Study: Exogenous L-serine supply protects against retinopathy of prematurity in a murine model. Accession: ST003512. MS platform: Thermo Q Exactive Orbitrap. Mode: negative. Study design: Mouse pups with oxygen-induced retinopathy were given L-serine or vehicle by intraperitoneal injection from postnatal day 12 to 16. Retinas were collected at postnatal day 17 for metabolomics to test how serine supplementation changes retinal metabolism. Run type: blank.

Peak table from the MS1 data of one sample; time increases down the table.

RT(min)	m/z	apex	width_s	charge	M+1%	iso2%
6.89	462.1812	7.0e3	20	-	-	-
6.91	191.0184	1.6e4	11	-	-	-
6.91	129.0179	9.5e3	16	-	-	-
6.91	134.0063	8.2e3	45	-	-	-
6.91	78.3329	7.4e3	15	-	-	-
6.96	116.9999	6.8e3	9	-	-	-
6.98	165.0400	1.2e4	12	-	-	-
6.98	183.0299	7.7e3	12	-	-	-
7.00	89.0384	7.1e3	7	-	-	-
7.02	94.9961	3.5e4	11	-	-	-
7.02	132.0292	7.5e3	48	-	-	-
7.02	206.1035	6.8e3	12	-	-	-
7.02	69.8990	5.8e3	8	-	-	-
7.05	172.9163	1.1e4	35	-	-	-
7.05	118.9926	1.0e4	12	-	-	-
7.07	194.0921	5.7e3	8	-	-	-
7.09	94.9627	3.6e4	35	-	-	-
7.09	107.0151	2.8e4	12	-	-	-
7.09	156.9502	1.0e4	15	-	-	-
7.09	573.8429	7.0e3	9	-	-	-
7.09	682.9180	6.7e3	9	-	-	-
7.11	115.0751	1.1e4	48	-	-	-
7.11	286.9110	1.0e4	17	-	-	-
7.11	147.0743	8.1e3	19	-	-	-
7.14	94.9963	3.7e4	11	-	-	-
7.14	162.0295	7.0e3	12	-	-	-
7.16	86.0316	8.6e3	11	-	-	-
7.16	241.1196	7.6e3	8	-	-	-
7.18	78.3638	9.6e3	44	-	-	-
7.18	337.1835	9.6e3	12	-	-	-
7.18	314.8725	7.9e3	66	-	-	-
7.18	217.0912	6.5e3	27	-	-	-
7.20	265.1469	2.0e4	15	-	-	-
7.20	67.0290	1.5e4	16	-	-	-
7.20	121.0281	1.4e4	63	-	-	-
7.20	124.9900	1.2e4	12	-	-	-
7.20	277.1436	8.2e3	78	-	-	-
7.20	257.2387	8.1e3	19	-	-	-
7.22	334.9375	1.3e4	20	-	-	-
7.22	172.9969	1.2e4	19	-	-	-
